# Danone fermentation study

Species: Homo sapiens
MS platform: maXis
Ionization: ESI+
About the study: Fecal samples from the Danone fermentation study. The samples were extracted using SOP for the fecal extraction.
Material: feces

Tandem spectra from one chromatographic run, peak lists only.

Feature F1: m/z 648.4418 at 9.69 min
MAJOR: 648.443, 337.106
MODERATE: 505.333, 338.112, 117.092
MINOR: 646.441, 640.779, 447.291, 438.286, 409.273, 389.253, 325.224, 305.868, 254.954, 248.169, 247.833, 244.162, 81.032

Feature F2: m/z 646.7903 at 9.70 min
MAJOR: 337.105
MODERATE: 646.796, 621.416, 563.381, 438.282, 325.219, 306.204, 302.210, 286.865, 273.188, 267.180, 254.955, 248.166, 236.946, 233.171, 186.128, 175.133, 117.091

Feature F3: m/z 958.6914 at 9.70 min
MAJOR: 958.689
MODERATE: 957.191, 956.214, 955.727, 853.580, 795.548, 738.503, 737.500, 679.462, 621.413, 563.374, 505.337, 447.297, 371.240, 175.132, 159.139, 117.091, 87.044

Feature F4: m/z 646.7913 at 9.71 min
MAJOR: 337.105, 175.132, 117.091
MODERATE: 646.789, 621.425, 505.332, 467.310, 447.293, 380.243, 313.200, 306.209, 267.183, 247.835, 244.166, 233.172, 215.146, 186.128, 101.069

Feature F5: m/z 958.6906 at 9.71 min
MAJOR: 958.691
MODERATE: 957.174, 956.715, 956.210, 911.633, 853.592, 796.546, 795.543, 737.500, 680.467, 679.462, 621.419, 563.379, 505.334, 447.289, 175.134, 117.090, 99.081

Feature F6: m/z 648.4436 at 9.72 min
MAJOR: 648.443
MODERATE: 337.105, 186.124
MINOR: 646.793, 646.460, 621.416, 563.373, 505.337, 447.292, 389.249, 305.870, 273.187, 267.178, 247.831, 244.168, 175.133, 117.090, 99.079

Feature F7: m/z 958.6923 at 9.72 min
MAJOR: 958.693
MODERATE: 957.186, 956.208, 911.621, 853.589, 796.546, 795.541, 738.505, 737.505, 680.470, 679.461, 621.417, 563.374, 505.327, 447.291, 175.133, 117.090, 87.044

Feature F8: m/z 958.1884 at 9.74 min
MAJOR: 958.188
MODERATE: 956.217, 955.712, 911.628, 854.594, 853.591, 796.546, 795.544, 738.500, 737.503, 679.463, 621.420, 563.368, 505.333, 447.293, 389.253, 175.132, 117.090

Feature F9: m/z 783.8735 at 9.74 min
MAJOR: 783.875
MODERATE: 782.223, 781.889, 496.334
MINOR: 781.549, 737.508, 679.463, 563.375, 554.370, 525.355, 505.334, 467.307, 389.249, 313.201, 117.090, 115.074, 101.096, 87.045

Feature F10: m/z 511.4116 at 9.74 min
MAJOR: 511.416, 142.939
MODERATE: 509.500, 508.466, 490.442, 282.277, 254.251, 227.134
MINOR: 509.252, 299.302, 285.059, 228.146, 226.213, 225.228, 160.951, 147.124, 144.938, 144.080

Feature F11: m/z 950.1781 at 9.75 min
MAJOR: 946.151, 853.584, 795.543, 679.460, 621.417, 505.335, 447.293, 331.229, 302.209, 273.188, 244.165, 233.176, 215.145, 186.125, 175.134, 117.091, 101.096, 99.080

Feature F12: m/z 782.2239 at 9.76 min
MAJOR: 782.227
MODERATE: 780.588, 779.532, 738.503, 737.495, 621.420, 554.880, 554.375, 525.346, 467.310, 380.244, 273.185, 175.133, 157.123, 117.092, 115.076, 99.079, 87.043

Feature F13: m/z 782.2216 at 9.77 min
MAJOR: 782.220, 737.513, 621.413, 467.308, 447.291, 325.217, 175.132
MODERATE: 780.577, 779.518, 583.897, 583.396, 554.382, 505.335, 496.334, 371.239, 117.091, 99.080, 87.045

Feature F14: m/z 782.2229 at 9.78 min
MAJOR: 782.224, 505.337
MODERATE: 780.574, 779.507, 737.504, 612.414, 603.409, 554.874, 525.859, 496.839, 467.309, 447.294, 438.284, 389.254, 175.132, 157.100, 87.044, 81.030

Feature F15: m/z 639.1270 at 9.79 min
MAJOR: 621.421, 563.380, 525.348, 505.335, 467.313, 447.293, 438.291, 409.766, 409.264, 389.253, 380.249, 267.177, 248.163, 247.832, 186.123, 117.090, 99.079, 81.031

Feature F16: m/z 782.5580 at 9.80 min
MAJOR: 782.555, 779.522, 776.211, 621.418, 563.366, 525.346, 496.331, 467.313, 447.294, 117.090, 87.044
MODERATE: 737.494, 409.264, 380.243, 313.202, 306.212, 157.124, 115.073

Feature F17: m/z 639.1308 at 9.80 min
MAJOR: 621.422, 505.331, 496.333, 467.310, 447.297, 438.285, 409.266, 389.256, 380.746, 302.211, 273.185, 247.830, 233.175, 215.146, 186.125, 157.122, 117.091, 99.080

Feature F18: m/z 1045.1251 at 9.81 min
MAJOR: 961.669, 961.167, 960.665
MODERATE: 962.670, 962.172, 960.142, 959.645
MINOR: 963.173

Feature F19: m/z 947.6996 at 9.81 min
MAJOR: 853.581, 795.544, 737.503, 679.457, 621.418, 563.380, 360.251, 302.205, 273.186, 244.164, 233.175, 215.145, 175.134, 117.090, 115.075, 101.096, 99.079, 87.044

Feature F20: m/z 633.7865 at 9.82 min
MAJOR: 631.409, 319.189, 233.171, 175.132, 166.123, 157.124, 137.106, 117.091, 115.075, 108.085, 101.095
MODERATE: 631.486, 447.293, 302.701, 273.183, 215.150, 195.153, 87.043

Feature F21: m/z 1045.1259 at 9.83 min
MAJOR: 961.667, 961.170, 960.667
MODERATE: 962.672, 962.176, 960.147, 959.646
MINOR: 1041.111, 963.168

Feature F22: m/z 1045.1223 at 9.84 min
MAJOR: 961.672, 961.167, 960.665
MODERATE: 962.673, 962.170, 960.140, 959.640
MINOR: 963.172, 960.528

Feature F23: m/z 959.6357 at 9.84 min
MAJOR: 959.643
MODERATE: 957.659, 957.178, 955.706, 937.143, 936.640, 911.636, 853.599, 795.541, 737.502, 679.458, 621.412, 563.382, 505.332
MINOR: 937.636, 796.546, 447.294, 233.177

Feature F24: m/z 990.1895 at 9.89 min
MAJOR: 990.189, 988.680
MODERATE: 988.198, 987.712, 987.202
MINOR: 986.702, 986.202, 970.683, 854.582, 853.579, 795.552, 738.516, 679.469, 621.425, 389.274, 233.173, 186.120, 117.094

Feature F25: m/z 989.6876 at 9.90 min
MAJOR: 989.691
MODERATE: 987.718, 987.205
MINOR: 986.709, 986.172, 912.631, 911.638, 854.585, 853.585, 795.539, 737.501, 679.468, 505.341, 447.295, 313.202, 157.104, 117.093, 99.083

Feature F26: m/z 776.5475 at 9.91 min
MAJOR: 737.507, 679.459, 554.367, 525.355, 496.330, 467.307, 447.290, 438.798, 409.265, 325.220, 305.875, 215.145, 186.122, 175.134, 117.092, 115.075, 101.095, 99.080

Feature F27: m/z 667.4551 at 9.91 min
MAJOR: 667.457
MODERATE: 664.601
MINOR: 665.607, 665.469, 621.412, 563.379, 505.334, 447.293, 389.246, 331.209, 325.217, 306.205, 267.176, 247.829, 215.143, 186.124, 157.119, 117.091

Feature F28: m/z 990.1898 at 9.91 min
MAJOR: 990.188
MODERATE: 988.679, 988.224, 987.712, 987.209
MINOR: 987.559, 986.695, 986.204, 911.619, 854.597, 853.594, 796.551, 795.540, 737.505, 679.461, 621.420, 563.382, 447.296

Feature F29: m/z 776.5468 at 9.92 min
MAJOR: 737.500, 612.422, 563.378, 525.350, 496.329, 467.808, 447.292, 438.285, 409.264, 389.250, 344.902, 325.220, 305.874, 267.175, 175.132, 117.092, 99.080, 87.044

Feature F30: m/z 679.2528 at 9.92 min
MAJOR: 366.140, 365.137, 337.106
MODERATE: 677.406, 367.144, 338.110
MINOR: 677.602, 677.508, 677.478, 676.557, 676.503, 675.957, 675.525, 675.461, 365.069, 339.115, 142.940

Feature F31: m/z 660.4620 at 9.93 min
MAJOR: 658.447, 658.113, 657.785, 657.440, 505.333, 447.292, 409.268, 389.251, 371.241, 267.179, 247.829, 233.174, 186.125, 175.133, 157.106, 117.090, 99.080, 81.031

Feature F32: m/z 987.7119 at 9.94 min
MAJOR: 987.713, 679.464, 563.372
MODERATE: 986.184, 984.742, 911.624, 854.592, 853.586, 796.546, 795.551, 738.507, 737.497, 621.417, 447.298, 175.130, 117.093, 99.081, 87.043

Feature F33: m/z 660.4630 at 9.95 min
MAJOR: 658.437, 658.108, 657.771, 657.436, 505.335, 496.329, 438.289, 409.265, 389.251, 380.249, 273.186, 267.177, 247.831, 233.176, 186.124, 175.133, 117.090, 81.031

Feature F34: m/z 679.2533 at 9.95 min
MAJOR: 365.135, 337.102
MODERATE: 677.402, 366.138, 338.106
MINOR: 677.543, 676.455, 675.543, 675.471, 367.140, 365.210, 264.851, 81.033

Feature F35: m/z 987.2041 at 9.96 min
MAJOR: 987.212, 853.588, 795.539, 87.045
MODERATE: 985.235, 969.667, 966.163, 911.636, 902.611, 854.587, 737.507, 679.457, 621.431, 563.372, 505.332, 447.288, 175.133, 117.090

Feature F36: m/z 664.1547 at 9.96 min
MAJOR: 621.419, 563.376, 505.333, 447.294, 438.791, 438.291, 409.264, 389.250, 380.246, 325.219, 305.874, 267.177, 247.828, 215.147, 186.124, 175.132, 117.092, 99.081

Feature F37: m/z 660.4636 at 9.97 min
MAJOR: 658.104, 657.775, 657.440, 563.375, 505.336, 467.312, 447.294, 438.287, 409.269, 389.254, 273.186, 267.180, 247.829, 233.180, 215.147, 175.133, 99.082, 81.031

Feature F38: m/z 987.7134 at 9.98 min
MAJOR: 987.710
MODERATE: 986.187, 984.740, 969.672, 911.628, 853.584, 796.547, 795.545, 738.501, 737.502, 679.455, 621.419, 563.377, 505.337, 389.249, 175.135, 117.091, 87.043

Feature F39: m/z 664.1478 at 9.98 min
MAJOR: 621.420, 563.374, 505.336, 496.331, 467.312, 447.293, 438.787, 438.287, 389.254, 380.246, 305.874, 267.180, 248.165, 247.832, 233.173, 186.124, 117.091, 81.030

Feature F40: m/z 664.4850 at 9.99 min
MAJOR: 621.419, 563.374, 525.345, 505.335, 496.330, 467.304, 447.294, 438.288, 409.772, 409.267, 389.252, 305.870, 267.174, 247.832, 186.126, 117.092, 99.080, 81.031

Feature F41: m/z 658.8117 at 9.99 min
MAJOR: 505.328, 496.333, 467.309, 447.294, 438.290, 409.266, 389.253, 371.241, 306.209, 273.184, 267.179, 247.829, 244.168, 233.174, 228.816, 175.131, 117.091, 81.029

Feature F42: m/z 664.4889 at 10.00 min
MAJOR: 621.419, 563.376, 505.338, 467.309, 447.293, 438.287, 409.270, 389.249, 331.207, 305.874, 273.188, 267.179, 247.831, 186.124, 175.131, 117.091, 99.079, 81.032

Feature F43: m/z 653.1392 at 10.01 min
MAJOR: 337.106
MODERATE: 338.109, 137.107, 117.090, 108.085
MINOR: 563.386, 505.337, 389.249, 339.110, 273.194, 233.171, 215.154, 195.152, 186.123, 166.130, 101.096, 87.046, 81.032

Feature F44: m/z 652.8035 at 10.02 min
MAJOR: 337.104
MODERATE: 338.108, 166.129, 137.106, 117.091
MINOR: 649.413, 621.417, 389.254, 339.112, 244.167, 233.177, 224.170, 215.156, 195.804, 115.075, 108.085, 99.081, 87.044

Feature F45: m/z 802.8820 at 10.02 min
MAJOR: 802.878, 801.235, 800.891, 783.536
MODERATE: 801.046, 800.561, 800.200, 799.620, 799.544, 799.222, 784.199, 783.872, 525.355, 467.301, 316.169, 175.135, 117.089, 87.043

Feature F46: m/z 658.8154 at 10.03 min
MAJOR: 505.336, 496.330, 447.291, 438.286, 409.267, 389.254, 380.243, 273.189, 267.179, 248.164, 247.830, 175.131, 157.121, 117.090, 99.080, 87.045, 81.031
MODERATE: 467.308

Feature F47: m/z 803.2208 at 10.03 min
MAJOR: 803.216, 801.570, 801.237, 800.557, 784.202, 783.536
MODERATE: 801.652, 800.892, 800.677, 799.587, 799.512, 784.540, 783.888, 258.160, 203.130, 117.091, 87.043, 81.030

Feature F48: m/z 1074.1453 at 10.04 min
MAJOR: 990.691, 990.193, 989.687
MODERATE: 992.192, 991.196, 989.175, 988.663
MINOR: 1071.121, 1070.643, 1050.637, 991.693, 990.102, 990.046, 989.795, 989.553, 988.345, 911.637, 851.562

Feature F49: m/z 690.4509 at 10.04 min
MAJOR: 668.123, 667.793, 667.457
MODERATE: 688.832, 688.508, 688.142, 687.562, 687.454, 687.133, 686.794, 686.475, 668.793, 668.453, 668.045, 667.105, 646.135, 337.106, 87.044

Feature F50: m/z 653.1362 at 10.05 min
MAJOR: 337.104
MODERATE: 621.422, 563.372, 447.294, 338.106, 273.184, 244.169, 233.177, 215.149, 195.148, 186.124, 175.131, 166.126, 137.106, 117.090, 115.074, 108.085, 99.080

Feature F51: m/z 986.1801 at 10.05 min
MAJOR: 986.189, 969.670, 966.160, 965.661, 911.625, 853.590, 795.544, 737.506, 679.459, 621.417, 563.380, 505.334, 175.133, 117.090, 87.043
MODERATE: 970.661, 389.253, 99.080

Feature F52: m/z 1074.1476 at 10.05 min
MAJOR: 990.690, 990.192, 989.685
MODERATE: 991.695, 991.191, 989.175, 988.663
MINOR: 1074.141, 992.186, 990.569, 990.451, 990.397, 989.984, 989.566, 987.967, 910.446, 841.620, 338.126

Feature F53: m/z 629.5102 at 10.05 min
MAJOR: 629.512
MODERATE: 627.518, 627.455, 627.335, 626.575, 626.432, 625.900, 594.516, 562.519, 468.797, 411.370, 341.855, 325.202, 319.190
MINOR: 626.843, 448.297, 417.374, 111.966

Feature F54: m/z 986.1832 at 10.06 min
MAJOR: 986.185, 969.667, 966.167, 853.581, 795.541, 737.503, 679.461, 621.420, 563.373, 505.338, 447.295, 117.092, 87.044
MODERATE: 911.622, 796.550, 680.468, 389.253, 175.134

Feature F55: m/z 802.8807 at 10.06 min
MAJOR: 802.885
MODERATE: 801.224, 801.038, 800.899, 800.550, 800.027, 799.634, 799.564, 799.251, 795.562, 786.864, 784.538, 784.208, 783.865, 783.554, 447.291, 229.138, 175.133

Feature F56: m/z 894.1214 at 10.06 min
MAJOR: 894.117, 891.135, 723.538
MODERATE: 892.130, 891.720, 891.676, 891.636, 842.940, 842.204, 841.571, 815.040, 724.541, 615.421, 539.247, 413.275, 322.218, 165.102, 81.029

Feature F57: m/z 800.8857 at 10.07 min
MAJOR: 799.207, 798.903, 798.549, 793.263, 787.545, 783.874, 735.495, 727.992, 707.458, 667.764, 503.322, 421.959, 313.201, 258.164, 203.128, 117.086, 99.079, 87.042

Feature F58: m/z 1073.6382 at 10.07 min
MAJOR: 990.690, 990.192, 989.684
MODERATE: 991.191, 990.078, 989.162, 988.666
MINOR: 1070.117, 1069.644, 992.707, 992.192, 991.701, 991.644, 991.002, 988.488, 988.286, 903.086, 783.562

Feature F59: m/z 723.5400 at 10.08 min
MAJOR: 723.539, 668.123, 667.789, 667.460
MODERATE: 721.609, 721.556, 721.484, 720.605, 720.193, 685.436, 671.327, 668.464, 667.929, 667.356, 663.453, 258.161, 117.088, 87.044

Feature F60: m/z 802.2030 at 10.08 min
MAJOR: 802.210, 800.560
MODERATE: 800.018, 799.625, 787.532, 784.199, 783.882, 783.549, 667.789, 632.454, 554.369, 456.331, 203.134, 200.139, 157.124, 99.079, 87.045, 81.032

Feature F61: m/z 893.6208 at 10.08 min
MAJOR: 893.622, 723.551
MODERATE: 891.727, 891.653, 891.573, 891.148, 889.633, 842.258, 783.887, 783.529, 737.519, 724.550, 539.263, 539.240, 505.851, 215.156, 117.084, 87.046

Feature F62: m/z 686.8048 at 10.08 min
MAJOR: 686.803, 667.458, 267.178, 175.131
MODERATE: 685.154, 684.808, 684.499, 684.457, 668.461, 667.795, 447.289, 439.292, 415.361, 409.265, 365.142, 305.884, 247.834, 117.090

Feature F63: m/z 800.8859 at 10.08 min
MAJOR: 800.894, 87.043
MODERATE: 799.237, 798.901, 797.592, 797.513, 796.578, 787.596, 783.867, 641.467, 554.867, 424.283, 365.140, 344.901, 203.130, 157.124, 117.089, 101.074

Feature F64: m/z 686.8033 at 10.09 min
MAJOR: 686.803
MODERATE: 685.142, 684.807, 683.439, 668.122, 667.799, 667.463, 563.371, 503.325, 467.338, 447.297, 371.231, 305.872, 244.168, 215.143, 186.125, 175.132, 117.091

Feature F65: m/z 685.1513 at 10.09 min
MAJOR: 685.158, 683.536, 683.435, 682.475, 682.088, 681.589, 681.542, 677.454, 667.784, 662.072, 661.937, 496.336, 445.283, 331.240, 273.171, 186.125, 175.129, 157.121

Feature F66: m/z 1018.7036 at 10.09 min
MAJOR: 1018.706, 990.186
MODERATE: 1016.768, 1016.706, 1016.358, 1016.242, 1015.789, 1015.712, 1015.639, 1015.219, 990.688, 990.120, 989.692, 967.652, 937.574, 853.505, 735.487, 679.475

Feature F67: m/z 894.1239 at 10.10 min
MAJOR: 894.123
MODERATE: 892.145, 891.644, 891.511, 891.136, 724.548, 723.542, 667.794, 539.251, 429.284, 374.248, 371.253, 291.226, 264.137, 244.160, 101.067, 99.079, 87.043

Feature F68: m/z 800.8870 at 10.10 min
MAJOR: 800.896, 797.626, 203.125, 87.043
MODERATE: 799.241, 798.596, 798.564, 787.218, 783.868, 758.029, 668.120, 525.852, 515.385, 505.328, 438.796, 373.254, 363.928, 117.089

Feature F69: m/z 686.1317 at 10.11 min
MAJOR: 686.131
MODERATE: 684.557, 684.479, 683.501, 683.441, 682.267, 667.791, 667.454, 521.622, 360.248, 313.194, 286.859, 243.157, 233.175, 215.144, 157.122, 117.090, 101.097

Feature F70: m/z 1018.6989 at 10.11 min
MAJOR: 1018.708
MODERATE: 1016.729, 1016.232, 1015.687, 994.690, 990.185, 989.680, 988.653, 911.632, 737.467, 709.033, 371.230, 365.137, 101.098
MINOR: 1015.229, 891.940, 337.109, 101.069

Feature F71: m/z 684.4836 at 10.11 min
MAJOR: 684.484, 682.626, 681.948, 681.544, 681.446, 680.460, 679.476, 677.490, 467.309, 409.773, 367.145, 366.139, 365.137, 331.228, 306.199, 305.870, 286.183, 81.031

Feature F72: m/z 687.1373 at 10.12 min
MAJOR: 687.139
MODERATE: 685.450, 685.148, 684.540, 667.460, 305.871, 233.172, 215.146
MINOR: 685.533, 684.475, 683.419, 679.469, 668.118, 667.779, 447.293, 267.173, 227.809, 186.124

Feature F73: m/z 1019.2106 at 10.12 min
MAJOR: 1019.214, 1017.698
MODERATE: 1017.244, 1016.743, 1016.232, 1015.706, 1015.205, 990.195, 851.567, 679.464, 621.448, 505.349
MINOR: 1017.125, 621.413, 175.134, 157.122, 99.078, 87.046

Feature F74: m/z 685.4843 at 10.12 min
MAJOR: 683.436, 679.466, 679.399, 667.454, 621.409, 563.376, 447.290, 409.265, 380.753, 331.237, 331.208, 325.169, 318.242, 233.174, 186.119, 175.131, 117.090, 87.044
